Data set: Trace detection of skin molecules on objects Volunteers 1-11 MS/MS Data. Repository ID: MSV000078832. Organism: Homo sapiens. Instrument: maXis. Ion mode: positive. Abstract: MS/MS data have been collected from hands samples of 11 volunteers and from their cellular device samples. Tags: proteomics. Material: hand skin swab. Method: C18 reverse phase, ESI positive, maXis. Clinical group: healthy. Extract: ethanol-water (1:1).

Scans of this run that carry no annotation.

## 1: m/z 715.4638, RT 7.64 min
strong (>30%): 135.0655 245.0727 304.9000 448.1448 623.6031 638.7679 698.1816 713.4517 713.5580 715.4624
medium (5-30%): 201.1614 263.1186 277.2102 326.8154 360.8819 437.9055 456.2438 459.2161 497.3256 626.5070 675.1054 684.9960

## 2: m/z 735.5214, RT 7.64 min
strong (>30%): 107.9657 252.8709 292.2471 314.8815 324.9448 325.2101 325.2604 334.8606 350.1719 365.1259 391.3353 406.3166 409.1036 414.2851 501.3165 528.8804 665.7587 674.7953 679.4843 731.9294 733.7007 735.5184

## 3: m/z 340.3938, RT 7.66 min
strong (>30%): 340.3910
medium (5-30%): 116.0001 125.1267 176.9238 217.1773 226.9512 273.1028 287.1693 331.2129 338.3402 338.3774
weak (<5%): 321.2982

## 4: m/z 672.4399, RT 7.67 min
strong (>30%): 133.0827 196.9300 240.2335 283.1123 283.2529 295.1271 313.2093 338.3453 353.0584 391.3273 406.3486 415.2126 441.0784 511.2555 588.4043 636.3723 657.6496 659.3951 669.8600 669.9372 670.4470 672.4374

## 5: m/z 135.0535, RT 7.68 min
strong (>30%): 135.0536
medium (5-30%): 117.9598 123.9926
weak (<5%): 126.0452

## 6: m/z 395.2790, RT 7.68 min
strong (>30%): 395.2779
medium (5-30%): 147.0147 205.1985 212.1974 229.1801 300.9093 326.2084 327.2113 331.1807 331.2857 348.9081 349.2648 353.1374 357.1478 368.1959 372.1970 374.2080 388.2768 389.2846 390.9070 392.0954 393.2029

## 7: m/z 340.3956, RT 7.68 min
strong (>30%): 340.3929
medium (5-30%): 111.0796 122.1063 125.1447 134.1266 137.1353 159.1136 229.1801 295.2061 301.2130 313.2041 320.1516 321.3199 322.3083 331.2206 337.9471 338.3530
weak (<5%): 300.8300

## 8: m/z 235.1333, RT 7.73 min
strong (>30%): 115.9529

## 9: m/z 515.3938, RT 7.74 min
strong (>30%): 102.0639 130.1008 161.1949 229.9000 239.2511 257.2491 269.1109 275.1147 276.2540 277.1737 310.2716 312.3596 367.1390 371.7876 424.8238 430.9000 447.2526 484.7608 513.2725 513.7319
medium (5-30%): 513.6642

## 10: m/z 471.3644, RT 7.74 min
strong (>30%): 91.0327 210.1826 437.7972 471.3606
medium (5-30%): 90.9739 107.9657 139.0282 158.9579 175.0979 200.9526 289.1477 296.1838 314.2853 321.2340 327.2361 332.9526 342.2416 381.2270 446.4202 463.9054 468.2636 469.3660

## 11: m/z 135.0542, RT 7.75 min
strong (>30%): 115.0020 135.0513
medium (5-30%): 121.0866 133.1449

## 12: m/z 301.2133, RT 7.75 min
strong (>30%): 146.1286 240.2370 301.2113
medium (5-30%): 189.1164 219.0428 226.2121 232.8955 253.8875 258.2563 259.2490

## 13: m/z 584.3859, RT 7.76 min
strong (>30%): 199.1217 418.2258 450.2488 584.3809
medium (5-30%): 128.9489 188.0976 226.9516 244.8458 364.7123 393.2108 421.2614 429.2550 447.8466 471.2645 525.0688 531.3585 542.1313 573.3969 581.2820 581.4019 581.5601 582.5918

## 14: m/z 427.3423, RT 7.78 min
strong (>30%): 427.3389
medium (5-30%): 107.8711 158.9635 181.1958 184.8876 226.9527 251.1700 301.2827 320.3054 329.7497 333.2296 337.3265 358.2582 385.2478 387.2868 397.2968 425.2969
weak (<5%): 406.1536

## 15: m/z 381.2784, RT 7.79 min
strong (>30%): 338.3406 381.2773
medium (5-30%): 107.0690 111.1134 145.9390 158.9585 177.1652 180.9416 219.2110 223.2103 244.9303 271.1614 274.2323 301.2171 303.3048 309.8804 320.0883 331.2168 332.8630 334.2433 343.1485 371.8461

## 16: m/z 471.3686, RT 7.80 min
strong (>30%): 471.3637
medium (5-30%): 133.0967 192.9704 204.0009 239.2053 321.2309 329.1642 329.7418 351.2041 363.1945 368.1425 406.3354 407.3240 431.1773 437.3319 463.3237 465.2822 469.3336
weak (<5%): 333.2071 468.2556 468.3159 469.2848

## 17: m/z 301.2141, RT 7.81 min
strong (>30%): 213.1633 240.2338 257.2482 258.2535 258.2739 258.9993 259.1177 273.1393 274.0572

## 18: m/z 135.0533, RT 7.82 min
strong (>30%): 135.0535
medium (5-30%): 100.0745 119.0618

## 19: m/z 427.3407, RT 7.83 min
strong (>30%): 427.3387
medium (5-30%): 83.0160 90.9759 133.0851 135.0564 167.8633 177.1595 226.9470 313.2216 325.6696 336.2526 336.3364 354.3380 384.3441 385.2141 407.4964 425.2423 425.2846 425.3254
weak (<5%): 287.1295 320.2939 367.3756

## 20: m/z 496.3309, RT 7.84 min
strong (>30%): 373.7155 496.3282
medium (5-30%): 133.0828 158.9706 226.9634 227.1432 232.1311 240.1967 249.9446 266.0238 284.2582 301.2094 328.2301 337.1430 353.8439 369.1504 415.2616 419.3732 449.3795 474.8069 485.3350 494.2349

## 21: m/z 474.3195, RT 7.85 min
strong (>30%): 406.3297 474.3156
medium (5-30%): 89.0606 122.0602 144.0754 192.1810 210.0791 216.9666 221.0016 283.2633 347.8650 360.3211 366.7623 385.2065 398.2870 436.1099 437.2279 463.3151 471.3224 471.3666 472.3358 472.3681

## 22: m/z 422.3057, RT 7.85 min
strong (>30%): 420.3026 422.3003
medium (5-30%): 135.0576 195.1203 216.9285 289.1616 303.6688 314.2046 331.2459 336.3147 352.8907 356.0811 360.2214 376.3116 377.3077 378.4366 381.3012 383.1910 391.4498 394.2881 420.3352

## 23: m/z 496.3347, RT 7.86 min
strong (>30%): 133.0875 157.1204 183.2089 188.1057 226.9455 247.9427 331.2495 339.2316 343.3283 359.7761 374.1195 382.3000 417.0957 419.3784 429.3249 455.2551 457.3495 463.3151 481.2923 485.3488 494.2263 494.2926

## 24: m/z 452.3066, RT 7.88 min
strong (>30%): 441.8105 452.3027
medium (5-30%): 123.0422 161.1321 177.1120 184.8954 202.1643 222.1504 341.7199 357.2231 358.3028 360.3273 369.2883 370.8264 383.2963 387.2548 407.3402 423.7757 437.2447 450.3145
weak (<5%): 322.8371 329.6769

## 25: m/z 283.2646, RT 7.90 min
strong (>30%): 97.1007 113.0948 127.1531 149.1301 153.1276 163.1456 185.1715 199.1752 213.1838 247.2476 248.2563 249.1094 265.2572 268.1239 281.1521
medium (5-30%): 277.1910

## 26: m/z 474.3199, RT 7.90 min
strong (>30%): 360.3231 406.3264 471.3635 472.3784 474.3138
medium (5-30%): 111.0797 184.8955 200.9475 225.2561 226.9488 310.1988 317.2796 329.9806 334.3157 351.2082 407.3319 409.2897 426.1089 433.2907 437.7859 471.4420 472.7644

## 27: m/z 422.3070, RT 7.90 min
strong (>30%): 97.0694 235.0862 288.9388 313.2046 336.3553 352.8875 356.2167 385.2343 386.2616 387.2590 405.3560 419.8262 420.3129 422.3019
medium (5-30%): 167.9306 229.1895 361.2682 376.2620 392.2968

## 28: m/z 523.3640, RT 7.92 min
strong (>30%): 140.0716 184.8927 187.8713 211.1096 243.9505 267.1199 300.1855 310.1671 313.3065 314.2788 352.6556 394.2805 410.2879 441.3508 442.3709 452.3024 472.8160 479.3882 520.3297 521.2841 521.3402 521.3772

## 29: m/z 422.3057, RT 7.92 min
strong (>30%): 386.2653 422.3055
medium (5-30%): 90.9760 210.1859 221.0431 223.1891 226.9517 295.1858 327.2188 353.1787 375.2093 376.3204 378.2047 386.7580 406.3574 407.2841 419.0927 420.3110 420.3433
weak (<5%): 160.1994

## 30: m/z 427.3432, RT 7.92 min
strong (>30%): 425.2908 427.3401
medium (5-30%): 123.1151 158.9669 170.1517 184.8900 226.2062 226.9487 226.9816 269.9474 283.2568 316.2422 337.3297 338.3557 344.3243 375.2131 386.1949 404.2913 405.2596 407.3764 416.2678 423.2356
